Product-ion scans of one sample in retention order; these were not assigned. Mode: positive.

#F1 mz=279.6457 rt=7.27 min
++++, >60%: m/z 184.0699
+++, 25-60%: m/z 149.0102
++, 5-25%: m/z 81.0684 86.0995 104.1036 112.9910 118.9217 124.9988 130.0184 131.0000 136.9293 139.0282 143.8213 149.0787 154.9411 158.0380 162.9447 163.0181 167.0224 180.9526 198.9673 226.0113 228.9729 240.0977 241.1004 250.1061 258.0404 271.1394

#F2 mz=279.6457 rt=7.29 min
++++, >60%: m/z 184.0711
+++, 25-60%: m/z 104.1057 112.9916 118.9206 124.9941 210.9647 216.9776 240.1006
++, 5-25%: m/z 81.0675 112.9565 136.9299 149.1290 167.0496 180.9499 206.0881 209.1505 217.9946 223.0315 226.0066 228.9781 233.0872 243.1283 249.1116 250.1158 258.2545

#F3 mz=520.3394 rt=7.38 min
++++, >60%: m/z 184.0721 520.3409
+++, 25-60%: m/z 104.1067 518.3222
++, 5-25%: m/z 124.9963 146.9805 313.2729 314.2806 459.2480 460.2492 517.3885
+, <5%: m/z 81.0693 126.0199 127.0554 151.0338 185.0708 239.2389 240.2438 451.7483 474.7180 481.3233 482.3643 498.4759 500.3848 517.8124 517.8646 518.2502 518.4207

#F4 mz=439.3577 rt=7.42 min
++++, >60%: m/z 439.3609
+++, 25-60%: m/z 95.0860 175.1170
++, 5-25%: m/z 109.1066 119.0819 121.1012 135.1144 137.1312 145.0974 147.1130 149.1303 158.0885 175.1468 186.9729 191.1762 203.1781 205.1572 217.1505 223.1620 243.1690 247.1690 253.7737 299.2529 357.0478 377.3015 409.2549 411.1729 425.3377

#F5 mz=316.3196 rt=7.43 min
++++, >60%: m/z 316.3217
+++, 25-60%: m/z 298.3073 299.2567 314.3008
++, 5-25%: m/z 113.8486 121.0978 131.0905 143.0803 151.1438 161.1300 207.2128 216.1482 221.1984 225.1280 225.2226 250.9373 255.2295 268.2946 270.2862 283.1850 285.1290 286.1728 294.1653 294.6796 295.1877 295.6872 310.1353 314.2716

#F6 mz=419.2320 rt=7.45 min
++++, >60%: m/z 419.2340
+++, 25-60%: m/z 401.2231
++, 5-25%: m/z 88.0401 118.0450 121.1022 158.0107 158.0872 180.1755 199.9957 212.9530 237.8748 301.1999 311.0289 311.1509 346.1672 355.1854 357.1781 358.2057 371.1712 373.2348 376.3346 381.2744 386.2012 402.2176 412.6996 413.2154 417.2083 417.3406

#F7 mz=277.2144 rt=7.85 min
++++, >60%: m/z 277.2160
++, 5-25%: m/z 84.0800 91.0529 93.0710 107.0835 116.9821 121.0986 123.1147 129.1029 133.0983 135.1156 137.0975 156.0341 159.1157 165.1629 184.8881 191.0580 201.1208 203.0255 217.1567 225.1315 234.0880 237.0304 242.1939 253.1406 256.0979 258.1018 273.1605

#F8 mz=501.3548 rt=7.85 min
++++, >60%: m/z 501.3537
++, 5-25%: m/z 184.0723 279.2302 443.2570 459.2438 498.3493 499.3065 499.3729
+, <5%: m/z 165.0905 203.1438 273.1848 292.9766 313.2816 326.2749 338.2753 340.2773 357.2402 377.3195 413.3432 421.3395 431.2061 439.3217 441.2890 448.3091 462.3541 463.1848 475.2064 498.4498

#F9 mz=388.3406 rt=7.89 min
++++, >60%: m/z 388.3394
+++, 25-60%: m/z 197.0789
++, 5-25%: m/z 109.0969 111.0784 124.0527 135.0807 137.0210 137.0549 151.1511 194.0940 197.0529 253.0502 264.2686 265.1860 273.0894 275.1955 279.2231 299.2425 306.2770 324.2942 337.2491 341.2366 349.1367 353.2617 356.7443 359.3539 362.2524 386.3154

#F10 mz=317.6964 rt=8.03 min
++++, >60%: m/z 306.1852 315.1949
+++, 25-60%: m/z 247.1511 294.6826 303.6913 306.6891 315.6978
++, 5-25%: m/z 97.1084 136.0563 171.1194 192.1204 198.1109 252.1513 256.0819 256.1582 260.0675 265.1613 265.2203 272.0740 273.0725 277.1119 281.7285 293.1621 295.6832 307.6901 309.1536 315.1552 316.1934

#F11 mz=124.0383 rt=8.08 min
++++, >60%: m/z 124.0393
++, 5-25%: m/z 113.9628

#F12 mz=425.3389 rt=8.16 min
++++, >60%: m/z 205.1557 425.3424
+++, 25-60%: m/z 85.0287 407.3285
++, 5-25%: m/z 95.0843 109.1021 135.1169 145.0987 147.1176 149.0961 175.1447 177.1279 177.1638 187.1482 189.1643 191.1391 193.1591 201.1624 203.1764 206.1599 207.1663 217.1573 219.1718 233.1920 245.1895 367.2884 408.3332 423.3654

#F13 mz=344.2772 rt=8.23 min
++++, >60%: m/z 326.2702
+++, 25-60%: m/z 76.0393 97.0973 344.2817
++, 5-25%: m/z 83.0836 85.0579 95.0865 125.0966 131.0774 133.1017 135.1142 148.1251 150.0960 154.1376 158.1044 219.9847 233.2292 243.2085 250.1495 259.1331 279.2241 305.1804 325.2551 327.2585 334.1489 342.2231 342.2658 342.3148

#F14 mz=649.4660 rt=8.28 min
++++, >60%: m/z 649.4651
++, 5-25%: m/z 184.0711 351.1622 647.4048
+, <5%: m/z 123.0405 125.0018 171.1128 176.9849 181.0294 199.0144 199.1077 206.0795 255.0655 264.0525 315.1034 335.2122 339.2192 345.8102 352.1642 353.1553 355.1555 357.2613 369.1746 391.8448 471.3407 475.2133 489.7187 647.9574

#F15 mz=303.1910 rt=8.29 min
++++, >60%: m/z 303.1913
++, 5-25%: m/z 81.0695 97.0629 123.1158 141.1601 157.0299 180.0240 192.0092 193.1581 194.0260 195.1699 199.1589 212.2409 217.1942 238.9140 240.0912 255.1360 281.1558 282.1746 290.6815 291.1918 292.1935 294.1844 296.0536 299.6734
+, <5%: m/z 216.0849 225.9323 275.1182

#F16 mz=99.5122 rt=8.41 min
++++, >60%: m/z 87.0035 97.0095
+++, 25-60%: m/z 96.0084

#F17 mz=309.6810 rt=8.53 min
++++, >60%: m/z 292.2610 299.1992
+++, 25-60%: m/z 240.1609 257.1454 266.1512 278.1642
++, 5-25%: m/z 95.0826 97.9907 107.0832 139.0182 149.1305 177.1629 218.1088 225.1088 231.1113 231.1623 248.1378 249.1668 258.1709 269.1575 275.1581 278.1338 287.6960 293.2594 296.6958 299.7028 300.2015 307.1176

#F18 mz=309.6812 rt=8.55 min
++++, >60%: m/z 292.2624 299.2012
+++, 25-60%: m/z 240.1648 249.1676 299.7023
++, 5-25%: m/z 93.0700 107.0874 171.1173 209.0823 217.1301 217.1990 219.1757 225.1161 226.1476 231.1575 249.1370 257.1455 264.2655 266.1480 287.6936 293.2650 296.6951 300.2067
+, <5%: m/z 123.1153 135.1192 163.1499 243.1698 277.0517

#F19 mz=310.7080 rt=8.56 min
++++, >60%: m/z 292.2631 299.1993
+++, 25-60%: m/z 240.1609 299.7020
++, 5-25%: m/z 97.9905 139.0223 231.1559 249.1702 264.2676 278.6899 287.6917 293.2603 297.1938 300.2041 308.2060 308.7058 309.1252
+, <5%: m/z 93.0689 121.0983 145.0999 161.1340 172.1875 176.1494 203.1787 211.1424 245.1038 253.1103 309.1547

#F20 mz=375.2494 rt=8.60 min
++++, >60%: m/z 375.2503
++, 5-25%: m/z 83.0864 129.0699 133.0837 189.1196 359.3368 373.2884 373.3276
+, <5%: m/z 101.0226 107.0841 115.0487 129.1008 136.0384 147.1157 166.0508 186.9293 202.9732 231.1059 243.1379 243.2103 245.2210 263.2221 320.0988 332.3317 333.1743 345.1990 359.8163 373.7339

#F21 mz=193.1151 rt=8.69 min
++++, >60%: m/z 135.0430 137.1411
+++, 25-60%: m/z 110.0693 113.0614 113.0937 114.9711 118.9973 132.0900 135.1158 136.9508 152.1226 166.9863

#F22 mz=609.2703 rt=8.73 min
++++, >60%: m/z 609.2703
++, 5-25%: m/z 307.1331 460.1973 521.2504 535.2292 549.2505 581.2798 589.3484 594.2559 606.4200 606.4667 607.2411
+, <5%: m/z 123.0835 135.1155 172.2222 284.1355 308.3046 315.1655 394.1976 410.2839 410.3542 419.1909 492.2245 507.2351 534.2244 592.3217 607.3213 607.4464

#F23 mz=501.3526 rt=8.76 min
++++, >60%: m/z 501.3568
++, 5-25%: m/z 499.3265
+, <5%: m/z 125.0639 129.0519 131.0799 139.1563 147.1130 163.0400 183.0326 201.1404 275.1208 321.2154 327.2845 327.7423 334.2534 367.7177 401.1979 407.2751 436.1827 447.2593 452.8560 456.2126 461.2861 480.8520 491.8098 493.9127 498.3188 498.3547

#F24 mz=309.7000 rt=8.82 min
++++, >60%: m/z 298.1918
+++, 25-60%: m/z 239.1542 248.1600 298.6930 307.1978
++, 5-25%: m/z 97.9903 109.0982 119.0858 135.1152 173.1308 230.1510 257.1642 266.1694 286.6832 287.1843 295.6849 299.1967 307.7026
+, <5%: m/z 107.0853 133.0996 231.1520 240.1564 242.1579 267.1735 273.1135 275.1762 296.1903 309.7041

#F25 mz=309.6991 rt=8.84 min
++++, >60%: m/z 298.1914
+++, 25-60%: m/z 239.1539 248.1602 298.6923
++, 5-25%: m/z 97.9917 135.1151 187.1481 213.1599 219.1725 230.1304 230.1507 248.1232 257.1638 266.1712 286.6864 287.1833 295.6899 296.1902 296.6915 299.1956 307.1952 307.6894
+, <5%: m/z 115.0557 133.1001 139.1096 181.1031 249.1569 299.7052

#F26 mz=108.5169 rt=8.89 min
++++, >60%: m/z 78.0006
+++, 25-60%: m/z 87.0047 98.0156
++, 5-25%: m/z 90.9498

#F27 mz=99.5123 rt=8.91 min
++++, >60%: m/z 97.0104
+++, 25-60%: m/z 88.0017 96.0106
++, 5-25%: m/z 74.9376 87.0057 88.9505 89.0308 98.0058

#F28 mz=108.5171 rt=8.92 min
++++, >60%: m/z 87.0022
+++, 25-60%: m/z 86.0076
++, 5-25%: m/z 76.0017 81.9971 96.0088 98.0149 100.0051

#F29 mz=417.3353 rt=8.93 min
++++, >60%: m/z 137.0583
++, 5-25%: m/z 109.1060 121.0971 123.0377 138.0636 148.1083 149.0617 151.0747 151.1078 155.0096 171.1175 180.1396 191.1029 195.1743 201.1593 208.9833 215.1210 222.1269 227.0967 284.8837 292.1275 297.1766 317.2120 337.2189 365.2104 369.1227 399.3307 415.3122

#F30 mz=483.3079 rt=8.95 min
++++, >60%: m/z 155.0088
+++, 25-60%: m/z 173.0183 229.0452
++, 5-25%: m/z 98.9849 253.2474 321.2795 367.1895 385.2040 439.3597 481.2950 481.3620
+, <5%: m/z 125.1302 188.0376 195.1694 235.1679 245.1860 287.2280 311.2962 342.2934 409.2652 411.2735 416.2211 445.2884 447.2237 452.7036 472.8537 480.2794 481.1764

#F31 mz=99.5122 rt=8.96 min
++++, >60%: m/z 87.0050 97.0090
+++, 25-60%: m/z 96.0121

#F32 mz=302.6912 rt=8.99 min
++++, >60%: m/z 291.1840
+++, 25-60%: m/z 291.6864
++, 5-25%: m/z 119.0844 250.1614 259.1639 280.1804 288.6806 292.1882 300.1891
+, <5%: m/z 97.9892 121.1007 133.1046 135.1160 159.1129 161.0484 163.1436 179.0495 184.0595 199.1297 219.1219 219.1787 268.1668 271.1669 282.1805 289.1724 291.8879 292.6904 297.6919

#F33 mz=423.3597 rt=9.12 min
++++, >60%: m/z 423.3592
++, 5-25%: m/z 95.0857 133.0975 147.0424 159.1130 161.1304 163.1468 175.1475 177.1610 183.0429 184.0703 196.0140 197.1217 201.0443 201.1633 203.1758 211.9400 215.1792 217.1883 243.2081 255.2096 269.2213 337.2004 347.2420 359.2405 405.3481 408.3075 421.3053

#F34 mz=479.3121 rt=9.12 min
++++, >60%: m/z 479.3121
++, 5-25%: m/z 149.1308 155.0123 283.1743 294.1450 308.3289 401.3356 476.3654 477.3358
+, <5%: m/z 147.9777 219.1846 245.1893 256.2578 287.1961 315.2357 326.3486 327.2070 327.3419 328.1962 381.2842 411.2213 420.3580 425.3375 431.7270 437.3284 459.3396 461.3085 477.2542

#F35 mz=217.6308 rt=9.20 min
++++, >60%: m/z 206.1216
+++, 25-60%: m/z 130.9996 149.0113 197.1189
++, 5-25%: m/z 81.0708 133.1004 150.0155 167.0206 207.1235 215.1321
+, <5%: m/z 93.0721 95.0400 95.0830 109.1042 132.0032 137.1327 153.9338 155.0852 159.1147 160.1230 174.0912 176.0737 179.1362 197.0940 201.1606 206.0766 206.1639

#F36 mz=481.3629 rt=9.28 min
++++, >60%: m/z 481.3643
+++, 25-60%: m/z 479.3484
++, 5-25%: m/z 150.0613 402.1367 451.3538 461.3692 479.2738 479.3119
+, <5%: m/z 102.0634 139.0397 153.0896 164.0921 184.0732 186.9215 203.0334 231.1754 285.1847 312.0438 322.0646 387.2080 425.3290 426.3086 439.0734 440.0825 440.3090 443.3495 456.7142 479.4356

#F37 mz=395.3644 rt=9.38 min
++++, >60%: m/z 395.3665
++, 5-25%: m/z 83.0843 89.0643 109.0595 119.0862 121.1021 123.0679 125.1329 135.1174 145.1011 147.1161 155.0866 159.1109 166.0921 173.1290 175.1481 182.9886 184.0722 193.1929 213.1605 223.1317 269.1913 362.2264 373.7282 375.2669 382.2576 393.2167 393.3110

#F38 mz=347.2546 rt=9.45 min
++++, >60%: m/z 347.2518
++, 5-25%: m/z 95.0850 112.0266 117.0905 132.0035 175.1465 183.1719 191.1426 223.0599 231.1418 239.2328 241.2141 287.2123 295.1674 297.1986 301.7798 306.1277 310.1758 313.2042 317.1577 319.3807 322.8759 324.7426 331.1431 331.2124 331.2843 336.7250 336.7654

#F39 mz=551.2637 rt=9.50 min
++++, >60%: m/z 551.2637
++, 5-25%: m/z 184.0700 369.3344 423.2572 463.2053 523.2748 524.2724
+, <5%: m/z 145.0820 293.1990 312.1531 358.2178 382.3350 405.8180 435.2072 451.2446 481.2524 489.2161 490.2324 505.2637 513.3123 528.2580 531.2958 548.3604 548.8578 549.2311 549.2682 549.3159 549.5020

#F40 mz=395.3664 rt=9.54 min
++++, >60%: m/z 395.3659
++, 5-25%: m/z 119.0856 121.1002 133.1036 135.1150 137.1358 145.1000 147.1189 159.1161 161.1246 174.1344 191.1100 199.1437 201.1619 210.9618 241.1982 277.1534 286.1802 293.1825 350.3085 353.2013 371.2111 375.3015 375.3365 376.3149 393.2406 393.3124 393.3489

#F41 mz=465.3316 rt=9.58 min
++++, >60%: m/z 151.0735 403.3549 465.3350
+++, 25-60%: m/z 404.3613
++, 5-25%: m/z 121.1010 133.0949 152.0773 153.0788 165.0906 180.0709 183.0370 184.9444 186.9470 188.0723 313.2767 389.3430 397.1711 403.3025 411.3528 424.1844 429.3699 447.2590 463.2756 463.3213 463.3717
+, <5%: m/z 159.0911 265.2503 421.3178

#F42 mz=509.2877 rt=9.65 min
++++, >60%: m/z 509.2885
++, 5-25%: m/z 142.0275 507.3194
+, <5%: m/z 124.9019 137.0606 147.1161 151.0692 170.1005 174.0956 219.0444 339.1044 348.2683 360.3168 367.2010 369.3638 370.3653 436.3254 447.4034 463.3148 467.3488 476.3936 477.2075 487.6714 492.3219 506.3463 506.4158 507.2799 507.3549

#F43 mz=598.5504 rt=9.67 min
++++, >60%: m/z 598.5504
+++, 25-60%: m/z 200.1628 595.2924
++, 5-25%: m/z 201.1666 535.2727 596.2936 596.4310
+, <5%: m/z 142.0795 182.1514 207.1142 209.1304 235.1444 271.2441 295.1775 325.2191 376.2705 382.3669 398.1779 436.2551 448.2200 462.2383 520.3555 521.2620 536.2728 583.4109 583.4446 595.3947 595.4319

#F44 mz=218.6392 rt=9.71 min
++++, >60%: m/z 207.1319
+++, 25-60%: m/z 131.0011 149.0127 167.0218
++, 5-25%: m/z 81.0682 83.0866 86.9734 95.0852 139.9564 208.1338 216.1393 217.1050
+, <5%: m/z 84.0869 93.0689 97.0977 111.1095 112.1163 121.1014 135.1124 142.1465 149.1303 153.0009 168.0262 171.0127 179.1395 198.1249 217.1377

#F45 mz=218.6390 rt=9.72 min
++++, >60%: m/z 130.9998 167.0226 207.1307
+++, 25-60%: m/z 149.0092 216.1362
++, 5-25%: m/z 82.9702 83.0834 95.0819 96.0905 111.0794 121.1014 134.9939 168.0238 185.0323 190.0842 191.1747 198.1240 203.1323 208.1433 209.1872 216.1128 217.0820 217.1109
+, <5%: m/z 93.0671 216.2224

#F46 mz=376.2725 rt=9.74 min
++++, >60%: m/z 376.2736
++, 5-25%: m/z 112.0278 121.0323 131.0026 135.1146 149.0104 223.0473 244.1479 265.2510 321.2083 339.2206 339.2906 340.2210 357.2291 357.2985
+, <5%: m/z 81.0689 107.0821 121.0990 136.1180 181.0527 245.1028 245.1510 247.2369 248.2627 261.2111 267.1826 356.2177 358.3021

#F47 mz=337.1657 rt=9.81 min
++++, >60%: m/z 292.2645 337.1660
+++, 25-60%: m/z 293.2646
++, 5-25%: m/z 128.9810 153.0211 155.0000 165.0169 167.0031 169.0149 176.9880 185.0072 186.9871 189.0069 191.0006 198.9937 201.0131 203.0195 209.0865 221.0405 225.0370 229.0388 237.1161 251.2447 253.0468 264.2657 277.2143 335.1669 335.2182

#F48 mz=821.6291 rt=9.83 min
++++, >60%: m/z 379.2802
++, 5-25%: m/z 380.2848 465.3341 466.3364
+, <5%: m/z 381.2860 419.2989 597.4468 640.4741

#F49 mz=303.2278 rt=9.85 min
++++, >60%: m/z 303.2247
++, 5-25%: m/z 97.0671 107.0792 123.1183 125.9982 135.1171 159.0912 167.0234 176.0822 189.1574 199.1083 212.2298 213.1693 275.1591 281.1768 291.1824 291.6887 293.1406 297.1451 300.1871 301.1985 301.2221
+, <5%: m/z 242.1149 259.2041

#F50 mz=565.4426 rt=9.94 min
++++, >60%: m/z 565.4419
++, 5-25%: m/z 184.0737 293.2127 295.2217 382.3607 520.3523 548.3823 562.3234 562.4334 562.4950 563.3584 563.4084 563.4582 563.4938
+, <5%: m/z 103.9463 114.0901 121.0990 136.0522 179.0754 186.1542 301.2102 319.0403 326.1575 377.1633 378.2865 506.8415 533.3165 562.3878

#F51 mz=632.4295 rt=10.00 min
++++, >60%: m/z 216.0613
++, 5-25%: m/z 198.0532 217.0650 632.4280
+, <5%: m/z 137.0598 173.0173 218.0674

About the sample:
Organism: Mus musculus
Instrument: maXis
Treatment: normal chow diet
Method: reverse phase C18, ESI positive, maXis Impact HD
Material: feces
Extract: ethanol-water (9:1)
Genotype: wild type
Strain: C57Bl/6
Time: 6 months
Antibiotics: none
Project: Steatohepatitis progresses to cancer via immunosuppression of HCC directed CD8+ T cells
